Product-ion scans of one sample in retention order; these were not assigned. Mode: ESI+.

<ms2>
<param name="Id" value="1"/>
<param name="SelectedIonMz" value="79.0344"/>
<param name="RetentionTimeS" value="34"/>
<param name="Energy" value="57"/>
<mz_array>61.0112 62.0190 62.9905 63.9983</mz_array>
<intensity_array>225 66 43 999</intensity_array>
</ms2>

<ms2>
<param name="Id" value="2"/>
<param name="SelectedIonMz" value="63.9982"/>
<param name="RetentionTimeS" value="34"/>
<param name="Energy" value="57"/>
<mz_array>59.9670 59.9698 63.9983</mz_array>
<intensity_array>90 15 999</intensity_array>
</ms2>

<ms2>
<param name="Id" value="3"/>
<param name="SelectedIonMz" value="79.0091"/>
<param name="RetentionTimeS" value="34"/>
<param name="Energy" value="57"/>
<mz_array>61.0112 62.0190 62.9905 63.9983</mz_array>
<intensity_array>225 74 38 999</intensity_array>
</ms2>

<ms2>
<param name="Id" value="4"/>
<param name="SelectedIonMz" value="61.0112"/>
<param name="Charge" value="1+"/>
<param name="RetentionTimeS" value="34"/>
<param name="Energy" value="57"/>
<mz_array>59.9671 61.0112</mz_array>
<intensity_array>42 999</intensity_array>
</ms2>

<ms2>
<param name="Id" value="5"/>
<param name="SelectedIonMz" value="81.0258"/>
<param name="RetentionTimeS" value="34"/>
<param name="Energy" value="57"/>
<mz_array>63.0070 64.0149 64.9863 65.9941</mz_array>
<intensity_array>239 77 40 999</intensity_array>
</ms2>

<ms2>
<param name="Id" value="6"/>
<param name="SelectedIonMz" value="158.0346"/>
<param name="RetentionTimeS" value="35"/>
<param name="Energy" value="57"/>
<mz_array>61.0112 62.0110 62.0147 63.9983 64.9977 65.0018 79.0217 80.0209 80.0252 94.0658 95.0497 140.0529</mz_array>
<intensity_array>51 20 41 324 53 72 999 171 599 21 26 40</intensity_array>
</ms2>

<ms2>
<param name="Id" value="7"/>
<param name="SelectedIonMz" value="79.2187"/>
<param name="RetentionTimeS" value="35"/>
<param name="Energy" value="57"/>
<mz_array>61.0112 62.0191 62.9905 63.9983</mz_array>
<intensity_array>219 71 39 999</intensity_array>
</ms2>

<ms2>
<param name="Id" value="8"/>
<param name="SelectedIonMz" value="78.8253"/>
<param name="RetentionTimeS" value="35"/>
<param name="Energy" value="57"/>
<mz_array>61.0112 62.0190 62.9905 63.9983</mz_array>
<intensity_array>221 73 39 999</intensity_array>
</ms2>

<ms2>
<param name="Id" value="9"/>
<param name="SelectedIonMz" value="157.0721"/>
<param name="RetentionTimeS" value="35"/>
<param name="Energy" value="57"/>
<mz_array>61.0112 63.9983 79.0217</mz_array>
<intensity_array>60 214 999</intensity_array>
</ms2>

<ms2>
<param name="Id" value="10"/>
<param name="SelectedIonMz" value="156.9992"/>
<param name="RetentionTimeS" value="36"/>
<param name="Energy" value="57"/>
<mz_array>61.0113 63.9983 79.0217</mz_array>
<intensity_array>60 236 999</intensity_array>
</ms2>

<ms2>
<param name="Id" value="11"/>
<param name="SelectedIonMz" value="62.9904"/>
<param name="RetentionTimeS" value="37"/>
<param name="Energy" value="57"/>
<mz_array>52.1198 59.9669 62.9905</mz_array>
<intensity_array>15 85 999</intensity_array>
</ms2>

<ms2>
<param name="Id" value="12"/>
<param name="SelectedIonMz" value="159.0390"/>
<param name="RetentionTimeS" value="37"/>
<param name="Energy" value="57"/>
<mz_array>61.0112 63.0069 63.9983 65.9941 79.0217 81.0175</mz_array>
<intensity_array>60 74 251 225 999 992</intensity_array>
</ms2>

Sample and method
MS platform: Thermo Q Exactive HF hybrid Orbitrap
Sample: run type: pooled QC; sample source: bacterial growth media; material: Media; chromatography: HILIC; ACQUITY UPLC BEH Amide (150 x 2.1mm,1.7um); factor: Pool
Dataset: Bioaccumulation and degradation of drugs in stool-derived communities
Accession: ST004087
